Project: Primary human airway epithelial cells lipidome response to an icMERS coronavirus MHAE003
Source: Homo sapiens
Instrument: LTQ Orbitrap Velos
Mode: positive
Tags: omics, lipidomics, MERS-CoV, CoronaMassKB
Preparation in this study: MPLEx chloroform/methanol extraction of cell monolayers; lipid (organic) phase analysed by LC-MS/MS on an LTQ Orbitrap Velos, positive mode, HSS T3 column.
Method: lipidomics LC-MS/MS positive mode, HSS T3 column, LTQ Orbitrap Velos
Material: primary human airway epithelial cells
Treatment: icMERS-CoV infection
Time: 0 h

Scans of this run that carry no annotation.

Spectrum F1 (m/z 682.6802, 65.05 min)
521.5425:100 383.3510:85 465.4333:52 664.7756:48 493.5873:44 411.4344:35 437.4281:32 665.6954:22 439.5401:16 624.8052:11

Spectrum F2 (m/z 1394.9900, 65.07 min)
848.7018:100 821.6548:86 822.6124:55 849.5721:38 573.6514:34 574.6134:30 548.4000:29 847.6713:26 1058.3180:25 1033.4753:16

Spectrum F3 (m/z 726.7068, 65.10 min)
364.3218:100 708.7632:89 668.7882:66 390.3397:48 707.8239:36 363.4009:27 709.6722:14 608.8013:13 609.8893:13 337.3088:12

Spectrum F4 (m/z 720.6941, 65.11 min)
702.8345:100 662.8160:78 184.0745:76 644.7382:60 703.7953:59 685.8452:21 705.6562:21 579.7054:19 701.9269:18 601.6924:16

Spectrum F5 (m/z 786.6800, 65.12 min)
392.3543:100 184.0810:84 737.6915:57 364.3397:52 395.4422:34 768.8436:32 423.4382:28 754.6986:14 645.8013:11 768.1312:5

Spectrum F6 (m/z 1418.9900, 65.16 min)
871.6429:100 872.6693:82 844.6696:64 843.6846:63 854.6674:44 826.6357:43 853.6492:31 825.5793:28 547.6545:18 576.7090:15

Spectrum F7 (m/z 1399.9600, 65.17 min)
824.6189:100 852.7068:92 851.7250:88 823.6967:66 850.6946:59 577.5615:42 853.7070:39 576.6618:31 825.6890:30 547.7025:25

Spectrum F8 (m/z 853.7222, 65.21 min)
184.0731:100 670.6364:25 185.0769:11 794.6286:9 599.5042:8 586.1734:4 485.3487:4 230.1975:4 265.8885:4 750.0524:4

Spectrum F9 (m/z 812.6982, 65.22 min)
184.0731:100 423.3824:20 207.9978:15 292.3001:6 95.0854:6 120.9660:5 124.9997:5 97.1011:4 390.2769:4 109.1012:3

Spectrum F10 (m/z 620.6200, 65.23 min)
602.7413:100 265.3337:48 264.3315:31 266.3009:17 601.7935:15 590.7665:15 283.3038:5 603.4923:4 282.3220:4 600.8184:3

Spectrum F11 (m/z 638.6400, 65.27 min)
620.7888:100 619.8661:12 621.7731:7 311.3861:6 602.8848:6 603.8206:4 576.8447:4 578.7542:3 339.4198:3 619.0153:2

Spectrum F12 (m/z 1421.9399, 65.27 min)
847.6104:100 849.6172:91 875.6421:38 575.6316:37 573.6129:36 821.5768:30 601.6395:13 547.5929:12 848.6304:6 831.6635:5

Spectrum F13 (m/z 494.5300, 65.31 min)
476.5433:100 439.3591:42 370.4175:41

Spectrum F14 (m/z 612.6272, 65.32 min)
357.0957:100 355.1282:63 594.7273:57 356.1241:41 595.6838:19 593.8969:16 191.0919:14 547.7465:13 559.7831:12 262.3269:11

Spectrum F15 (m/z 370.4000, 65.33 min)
314.3837:100 329.0501:38 353.2691:32 301.7172:31 244.3015:23 195.1390:18 311.1189:12 161.0970:9 295.1272:9 190.2463:8

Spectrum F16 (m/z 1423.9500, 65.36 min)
274.9689:100 576.5053:22 575.4988:20 574.4900:16 573.4874:13 256.9582:13 275.9724:8 577.5090:7 548.4766:6 602.5235:6

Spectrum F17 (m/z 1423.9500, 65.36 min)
849.6423:100 850.6384:96 848.6571:89 847.6448:56 851.6385:47 575.6645:38 574.6412:33 576.6415:32 822.6373:32 876.6836:32

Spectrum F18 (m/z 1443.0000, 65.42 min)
869.7620:100 871.7433:72 853.7355:55 851.6497:43 1418.1765:41 1079.0895:35 849.0597:33 897.7146:31 843.5472:23 1187.8282:19

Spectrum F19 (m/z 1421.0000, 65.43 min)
847.6654:100 826.7354:38 848.6198:37 849.5312:37 846.6143:33 822.6779:33 573.6749:32 845.6229:30 1184.9932:23 830.7444:20

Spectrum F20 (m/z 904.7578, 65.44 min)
853.8715:100 869.8965:93 886.9614:59 575.6365:48 851.8174:29 887.9658:29 605.6559:20 587.5095:20 631.5977:18 886.2375:15

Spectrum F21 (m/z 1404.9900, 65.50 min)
1387.4481:100 1386.8021:89 846.5657:68 958.0723:60 1280.7163:58 1213.4821:55 1130.4824:52 1082.2441:44 1097.0844:44 1301.4958:43

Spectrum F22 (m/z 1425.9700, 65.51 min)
850.6884:100 851.6490:75 849.6571:55 848.5731:39 852.7953:39 576.7576:36 577.6627:33 575.6792:28 877.8390:28 824.6353:25

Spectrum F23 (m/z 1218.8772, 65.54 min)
1201.2106:100 1057.0598:52 732.8906:41 561.8682:39 575.6797:36 616.5087:34 714.7650:34 632.6213:25 658.6802:25 613.4171:24

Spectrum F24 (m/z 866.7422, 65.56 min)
207.9978:100 184.0732:90 146.9816:37 683.6590:35 807.6455:24 659.5967:22 120.9663:13 661.6054:9 681.5759:9 683.5594:9

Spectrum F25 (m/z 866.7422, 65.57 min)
807.8068:100 848.8643:90 686.8507:19 806.8467:14 659.7482:13 725.7767:12 779.8464:11 681.7937:11 757.8204:9 683.7754:8

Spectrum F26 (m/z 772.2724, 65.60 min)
221.0843:100 225.0429:83 239.0948:68 149.0448:58 299.0616:54 184.0732:37 295.1029:34 281.0510:29 167.0553:23 369.1216:13

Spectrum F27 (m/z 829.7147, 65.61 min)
184.0325:100 811.8184:37 688.7098:26 644.7473:2

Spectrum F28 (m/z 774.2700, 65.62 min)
221.0840:100 225.0427:84 184.0731:81 149.0447:70 239.0945:65 299.0613:44 167.0553:29 295.1031:26 223.0805:25 222.0848:22

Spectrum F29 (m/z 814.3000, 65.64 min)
184.0867:100 391.3577:67 390.3287:66 629.6481:41 795.8676:39 424.4538:36 796.9534:29 673.8752:27 392.3652:26 423.4742:22

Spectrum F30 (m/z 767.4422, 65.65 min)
393.4132:100 375.4136:35 749.9073:29 750.5699:24 711.6844:16 340.0274:14 748.9456:11 723.7084:5 636.8550:5 708.7292:5

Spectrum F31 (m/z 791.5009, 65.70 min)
436.4949:100 607.6882:78 774.9921:27 435.4776:25 668.8823:21 775.6545:20 321.9682:15 417.4698:13 606.7291:11 605.6603:10

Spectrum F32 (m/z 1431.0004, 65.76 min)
871.7538:100 857.5898:79 575.6641:46 1414.4993:34 839.6726:28 885.7135:26 871.1344:25 593.4254:16 922.0529:16 872.6246:16

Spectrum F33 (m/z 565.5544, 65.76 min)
547.6526:100 536.6823:75 537.6726:67 546.7085:48 309.2863:46 523.6022:36 548.6572:31 371.4571:28 281.2798:26 253.2492:23

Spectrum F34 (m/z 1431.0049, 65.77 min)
854.5659:100 870.8861:95 1256.5559:94 1412.8273:77 1385.2767:74 1387.2589:68 1413.5762:54 389.3758:48 1397.2576:48 812.8390:44

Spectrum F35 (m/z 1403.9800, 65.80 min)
1200.9812:100 1386.7363:77 791.7632:67 841.0487:54 1054.1274:49 1178.2772:39 537.7119:34 765.6749:32 1368.6177:27 857.7030:25

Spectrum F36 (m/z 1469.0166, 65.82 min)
875.7684:100 876.7329:57 1213.9117:29 877.6012:28 1215.0338:25 843.5322:15 1451.3065:14 599.5887:12 897.7325:10 602.7878:9

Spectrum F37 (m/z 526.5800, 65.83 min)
507.8437:100 508.8318:4

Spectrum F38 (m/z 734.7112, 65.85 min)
184.0955:100 717.8080:52 676.7178:45 658.7881:40 463.4400:38 716.8616:37 437.4682:35 519.5551:29 573.6785:29 699.7391:20

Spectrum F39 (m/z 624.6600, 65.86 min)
606.7827:100 324.3967:30 357.1705:22 323.3785:19 268.2903:13 605.8364:13 325.3857:12 267.2617:10 607.6895:8 588.7408:7

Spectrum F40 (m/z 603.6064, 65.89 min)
585.7254:100 265.2481:26 519.5860:14 449.5354:13 407.4353:12 435.4781:12 567.6973:11 421.4590:11 573.7531:10 266.2703:10

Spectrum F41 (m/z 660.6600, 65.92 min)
265.2717:100 264.2685:80 293.3029:66 292.2998:45 266.2750:30 294.3064:24 283.2823:20 642.6457:19 282.2793:18 311.3134:14

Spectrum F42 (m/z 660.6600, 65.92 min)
642.7758:100 641.8408:48 265.3337:30 293.3470:21 630.7894:15 292.3625:14 266.3267:9 629.8065:8 294.3566:7 283.3096:4

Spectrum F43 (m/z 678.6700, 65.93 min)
660.7589:100 661.7076:18 620.8759:6 642.7869:4 658.7625:2

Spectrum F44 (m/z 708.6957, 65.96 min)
690.8477:100 650.6875:35 691.7605:21 439.4938:18 632.7373:14 465.4629:12 651.6146:9 467.5488:8 690.0486:8 652.5952:7

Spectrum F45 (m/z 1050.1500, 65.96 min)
525.5796:100 524.5758:51 526.5829:51 268.2995:3 296.3309:2 297.3345:2

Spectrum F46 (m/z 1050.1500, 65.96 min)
525.7209:100 524.7504:53 526.6979:45

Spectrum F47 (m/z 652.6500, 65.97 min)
634.8461:100 606.8161:31 634.0009:24 370.4341:15 369.4125:14 635.7928:13 589.7584:11 616.8021:8 368.4447:7 617.7992:5

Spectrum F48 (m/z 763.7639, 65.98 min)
184.0731:100 185.0769:23 186.0774:10 124.9996:5

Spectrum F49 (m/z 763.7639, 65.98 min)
578.6088:100 745.8654:70 184.1331:51 622.7328:51 746.8209:20 728.9330:18 527.7575:14 185.0510:14 676.7422:13 658.8853:13

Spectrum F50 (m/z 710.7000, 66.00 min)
654.5090:100 598.4473:31 120.0574:6 345.2610:6 547.3979:6 692.7190:5 355.6514:5 608.6551:5 487.3773:5 617.5410:5

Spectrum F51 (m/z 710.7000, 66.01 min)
654.7100:100 692.8135:49 691.7762:28 653.7019:24 652.8738:17 634.8463:11 693.7343:11 674.9009:6 655.5167:5 483.5800:5

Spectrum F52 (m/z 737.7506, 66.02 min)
719.8168:100 681.5747:85 702.7693:81 720.7749:71 650.8019:41 679.8792:28 632.7613:20 701.8252:14 719.1384:13 677.8525:12

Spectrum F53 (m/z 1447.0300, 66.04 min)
872.6559:100 871.6417:93 853.5763:53 854.6210:49 575.6356:33 576.6116:20 603.8156:12 899.7115:11 1402.0747:10 718.7417:8

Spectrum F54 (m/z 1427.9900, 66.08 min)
851.7125:100 852.7136:82 850.9594:64 853.6862:40 576.7120:38 577.7075:33 849.9624:30 578.6823:29 575.9172:16 823.6447:11

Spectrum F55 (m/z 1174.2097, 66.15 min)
650.8126:100 1156.2527:21 622.7928:8 921.8025:7 1142.1768:6 1012.8638:6 614.9879:6 849.2654:5 571.5457:5 686.7706:4

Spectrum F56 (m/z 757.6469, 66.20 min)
699.7924:100 739.8462:91 738.8927:14 721.8712:13 393.3996:11 365.3244:11 698.8073:10 740.9404:9 505.4153:9 391.3915:8

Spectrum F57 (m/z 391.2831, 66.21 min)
149.0414:100 279.1385:95 113.1435:32 167.0310:20 261.1011:19 71.0907:15 373.3922:9 280.0511:3

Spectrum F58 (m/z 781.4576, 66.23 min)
407.4546:100 764.3621:32 340.0701:15 763.2020:5 725.8013:3

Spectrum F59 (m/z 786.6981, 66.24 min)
184.0991:100 392.4081:29 699.8040:29 364.3029:23 768.9058:22 423.4591:13 767.8921:10 395.4293:9 390.4710:5 645.7491:3

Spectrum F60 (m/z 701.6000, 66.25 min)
430.3745:100 431.3673:83 683.7066:78 429.3698:58 682.6716:57 358.3126:44 359.3027:33 357.3345:33 376.2919:16 375.3535:12

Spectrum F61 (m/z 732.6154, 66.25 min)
184.0732:100 120.9953:68 102.9848:18 193.0163:12

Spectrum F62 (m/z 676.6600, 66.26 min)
123.1171:100 109.1009:96 184.0736:84 658.6632:81 95.0853:80 630.6555:80 300.2898:79 111.1171:77 292.3005:70 97.1012:65

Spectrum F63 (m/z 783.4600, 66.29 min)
409.4869:100 766.3949:100 342.1067:26 340.1080:17 765.0934:12 393.3573:10 392.3381:8 724.6945:7 341.1404:6 767.2460:5

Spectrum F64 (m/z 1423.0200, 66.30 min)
849.6259:100 848.6643:78 847.6753:73 850.6383:59 575.6929:49 821.9178:39 876.7432:27 573.7343:23 576.7195:22 822.6323:18

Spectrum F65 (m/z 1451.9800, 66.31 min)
274.9689:100 602.5209:20 576.5063:20 575.5006:15 601.5172:13 603.5255:11 256.9580:11 577.5101:9 275.9724:9 95.0855:6

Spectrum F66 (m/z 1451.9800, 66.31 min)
876.6417:100 850.6123:84 849.6819:65 877.6536:64 875.6239:59 602.6606:40 851.6226:40 576.6342:35 575.6586:32 601.6487:26

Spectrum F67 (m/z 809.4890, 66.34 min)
791.7072:100 753.5573:80 750.6919:52 711.7491:26 792.7909:19 684.9301:17 697.7712:17 475.3338:16 762.9270:15 626.5724:15

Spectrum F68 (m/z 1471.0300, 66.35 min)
897.6689:100 871.4697:90 869.8007:41 879.8778:36 603.6636:25 575.6719:24 825.5763:21 1269.2296:19 877.7131:17 1107.0632:16

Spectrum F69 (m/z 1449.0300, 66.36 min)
847.6583:100 849.7083:64 873.7534:58 875.7433:57 573.6665:52 874.7502:40 876.8104:35 850.7590:33 601.6833:30 575.7153:28

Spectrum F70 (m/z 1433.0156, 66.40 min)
1415.6158:100 859.7352:100 1376.5946:67 576.9028:59 847.8505:48 601.8781:40 547.6702:38 1066.3014:38 752.7094:35 831.8145:33

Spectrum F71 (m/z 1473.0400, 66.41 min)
897.6274:100 872.5890:83 871.6711:71 898.6935:71 879.7251:49 854.6729:44 575.7479:42 899.7513:39 853.7113:38 880.7676:34

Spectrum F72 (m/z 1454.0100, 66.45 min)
879.6195:100 877.6206:92 878.6571:91 851.5402:86 850.6511:69 876.6106:51 849.6882:47 602.6269:42 852.6682:40 575.6932:32

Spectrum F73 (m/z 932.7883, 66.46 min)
881.8955:100 897.8395:51 914.9379:29 603.6340:27 615.5956:19 879.9056:14 577.5966:13 869.8055:10 915.8413:8 549.5503:7

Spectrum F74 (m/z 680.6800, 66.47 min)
661.9181:100 662.8519:64 663.7001:3 644.9167:2

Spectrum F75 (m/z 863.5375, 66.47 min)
804.7616:100 845.9139:74 844.9629:43 564.5708:39 589.6609:37 563.5970:37 846.8990:36 803.9559:29 592.6181:27 805.8440:24

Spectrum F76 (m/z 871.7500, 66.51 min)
184.0457:100 853.9220:42 615.6240:20 686.8171:14 185.0028:13 853.0291:7 589.5918:3 587.5691:3 575.5854:2 730.8116:2

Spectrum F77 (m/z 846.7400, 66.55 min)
661.7609:100 184.0615:90 828.9333:27 185.0279:14 186.0018:6 830.0341:4 660.9253:4 828.0540:3 788.9329:3 659.7955:3

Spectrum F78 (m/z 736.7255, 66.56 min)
465.5143:100 718.8905:92 701.7472:87 719.7808:85 493.5531:50 547.6163:50 519.5584:41 184.0512:23 437.3836:17 678.8417:16

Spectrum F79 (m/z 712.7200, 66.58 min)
551.6117:100 694.7994:78 412.4233:62 467.5190:60 695.8375:56 523.5879:54 495.5298:53 656.6964:53 440.4573:52 439.4931:50

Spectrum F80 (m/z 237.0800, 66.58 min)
195.0360:100 116.9680:48 237.0831:12 134.9785:7

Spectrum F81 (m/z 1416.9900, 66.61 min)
868.4185:100 1399.3081:89 1373.3099:86 840.6414:75 839.5321:73 547.7101:69 841.9011:59 923.3909:57 838.1268:54 741.0116:54

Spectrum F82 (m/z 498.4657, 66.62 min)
479.6552:100 480.5707:92 408.6602:59

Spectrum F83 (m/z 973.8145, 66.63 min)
956.0081:100 955.1217:21 956.9120:15 897.9924:7 914.1069:7 915.9504:6 604.7209:5 941.7052:5 911.2168:4 603.7660:4

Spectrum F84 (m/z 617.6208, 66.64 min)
599.7730:100 266.3327:51 267.3089:27 407.4908:15 365.3850:14 379.4635:14 309.3287:13 323.3617:12 449.5385:12 435.5274:12

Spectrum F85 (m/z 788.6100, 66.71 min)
184.0423:100 603.6469:46 770.8502:17 769.8937:11 185.0092:6 771.8668:5 647.7502:5 730.8048:3 552.8086:2 522.7046:2

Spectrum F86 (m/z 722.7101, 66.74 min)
704.8488:100 705.7310:13 664.7406:12 646.7957:10 686.8381:8 703.9757:8 453.5504:6 687.8599:4 659.6124:4 184.1296:3

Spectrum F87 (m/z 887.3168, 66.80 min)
869.9095:100 868.9268:69 871.0005:30 827.8302:27 826.9210:20 183.9912:16 587.6567:15 605.4559:13 828.7773:12 549.5873:12

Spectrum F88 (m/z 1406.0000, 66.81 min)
831.9050:100 1387.7863:83 777.6799:68 1360.5786:67 1092.9336:64 1266.0604:58 780.8899:51 1151.8708:49 1203.0040:44 1264.4712:41

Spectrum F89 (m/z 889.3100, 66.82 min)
872.0164:100 870.9805:59 872.9059:35 589.6259:28 575.6680:17 853.9956:17 857.0829:14 615.7686:13 577.5837:13 618.7152:12

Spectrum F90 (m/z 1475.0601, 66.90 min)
899.6614:100 871.6018:99 900.7246:64 872.6367:63 881.6680:59 882.7056:50 853.6250:45 854.6715:43 603.6901:43 575.6691:32

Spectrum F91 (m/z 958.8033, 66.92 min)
907.9076:100 923.8521:57 941.0085:52 603.6493:22 905.8429:19 641.6908:18 575.6084:13 577.6271:12 942.0406:10 879.8781:8

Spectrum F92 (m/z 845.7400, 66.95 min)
184.0197:100 660.7574:24 827.8606:22 704.7551:13 589.6212:6 185.0299:6 185.9892:3 659.7944:2

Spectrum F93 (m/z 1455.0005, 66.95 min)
274.9691:100 276.9731:26 605.5412:26 577.5106:25 576.5077:22 604.5392:20 578.5115:14 275.9716:14 606.5400:10 256.9595:10

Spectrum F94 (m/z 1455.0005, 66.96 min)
851.6934:100 880.7043:96 879.6644:78 852.6688:77 850.6771:49 878.7383:42 881.7123:38 853.8207:33 577.6812:29 578.6682:25

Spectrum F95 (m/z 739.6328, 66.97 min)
608.7946:100 721.7964:80 683.7822:36 722.7969:28 681.8397:23 468.5248:21 578.6792:21 467.5360:16 721.1278:13 466.4475:11

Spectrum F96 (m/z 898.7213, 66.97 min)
184.0654:100 880.9700:37 880.0679:19 713.8270:16 615.6239:12 616.6159:12 641.7787:9 642.6829:7 840.8226:6 634.6411:6

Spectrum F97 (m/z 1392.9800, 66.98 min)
1375.8835:100 1374.9086:69 1293.3895:60 1278.9598:44 780.6879:37 831.8202:33 568.3598:33 1304.5121:31 1385.5985:30 806.9431:27

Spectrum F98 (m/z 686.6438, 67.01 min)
668.8222:100 669.7572:81 387.4417:51 651.7572:42 431.1737:33 667.8864:30 429.2585:18 384.4615:16 430.1629:15 523.6616:14

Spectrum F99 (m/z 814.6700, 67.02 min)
392.3531:100 364.3146:48 423.4798:38 796.7954:36 451.4976:29 184.0789:23 629.7513:17 390.3542:7 294.3532:4 425.4931:3

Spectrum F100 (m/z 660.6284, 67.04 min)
642.8223:100 643.7426:31 602.7825:15 641.9506:14 368.4286:13 624.7654:12 600.7953:11 292.3636:10 618.7972:8 586.7565:7

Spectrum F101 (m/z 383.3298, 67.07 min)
365.3837:100 366.3933:11 253.2564:7 163.1202:7 157.0943:7 364.4296:6 257.2334:5 327.1747:5 135.1725:4 215.2609:4

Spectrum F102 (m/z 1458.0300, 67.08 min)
853.8296:100 1439.9962:53 883.4058:33 881.6992:21 577.6738:18 1398.4412:17 1440.6863:17 831.6444:17 1201.0262:17 842.6720:16

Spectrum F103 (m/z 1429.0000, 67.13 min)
852.7540:100 853.6847:79 851.7209:72 850.7196:58 825.7413:55 854.6650:43 880.7328:31 824.5807:29 578.5569:27 576.7946:27

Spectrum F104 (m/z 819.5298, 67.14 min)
463.4955:100 445.5340:58 634.7386:35 801.9062:21 322.0056:19 802.6145:17 800.9529:12 184.0075:12 464.4841:3 633.7888:3

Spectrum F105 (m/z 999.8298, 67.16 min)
982.0984:100 592.7228:40 591.7020:27 408.3963:25 981.1548:20 578.7540:19 409.4022:17 606.8223:17 938.5016:14 983.0894:11

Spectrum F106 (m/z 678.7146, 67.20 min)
660.8550:100 661.8192:29 620.8877:4 642.8464:3 659.9387:3

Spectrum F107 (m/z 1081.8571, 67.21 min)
1064.1285:100 470.4836:60 1050.1597:58 1063.1349:45 521.5920:33 478.4662:26 781.6249:24 471.4563:23 506.5424:22 743.8762:20

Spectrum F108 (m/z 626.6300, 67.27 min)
369.3920:100 370.3951:71 368.3886:40 608.6198:17 353.3969:13 297.3342:12 296.3310:11 607.6600:9 590.6104:9 352.3932:8

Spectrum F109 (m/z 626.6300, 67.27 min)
369.4470:100 370.4130:52 608.7495:11 301.3150:7 607.7640:7 300.3211:5 371.0139:3 302.3093:3 282.3156:2

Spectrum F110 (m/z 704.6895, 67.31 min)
184.0732:100 185.0767:12 264.2680:6 686.6812:6 123.1168:5 310.3120:5 292.3004:4 95.0853:4 109.1014:4 97.1012:3

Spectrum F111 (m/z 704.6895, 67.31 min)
686.8287:100 184.0875:8 687.6728:7 685.9717:6 668.8042:3 365.3037:3 563.6033:3 364.4164:2 644.8371:2

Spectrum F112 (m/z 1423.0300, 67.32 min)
850.5922:100 847.7090:97 848.7255:96 849.6702:83 575.7070:66 876.7058:52 822.6582:44 821.6200:39 574.6656:38 573.6823:36

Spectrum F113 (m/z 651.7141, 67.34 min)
633.7780:100 634.7789:43 369.3554:30 564.8032:29 632.8128:20 231.2016:13 273.2331:11 591.7546:8 567.7926:8 604.7925:7

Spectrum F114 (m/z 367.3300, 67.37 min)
159.1000:100 145.0950:89 241.2020:87 255.2302:76 147.1617:71 219.2305:63 133.1197:55 173.1313:43 187.1624:42 227.1611:33

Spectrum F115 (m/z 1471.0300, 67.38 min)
867.7001:100 877.6700:73 896.7463:46 866.3445:42 895.6605:37 876.5831:36 868.6356:34 1452.9929:34 894.6287:31 897.8541:28

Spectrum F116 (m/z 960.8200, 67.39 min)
909.9519:100 925.9542:86 943.9766:69 943.0132:65 577.6237:41 643.6904:24 907.9137:23 603.7539:20 605.6616:18 881.9232:11

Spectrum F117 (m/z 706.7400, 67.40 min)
688.8141:100 184.0588:26 689.8207:24 369.4019:16 564.6196:6 338.2734:6 687.8622:5 661.7979:4 580.5908:4 648.7706:3

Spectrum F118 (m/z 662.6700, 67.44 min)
644.7745:100 643.8012:57 265.2765:37 264.2802:34 293.2968:15 632.7887:14 292.2990:12 266.2603:9 631.7795:8 645.5936:5
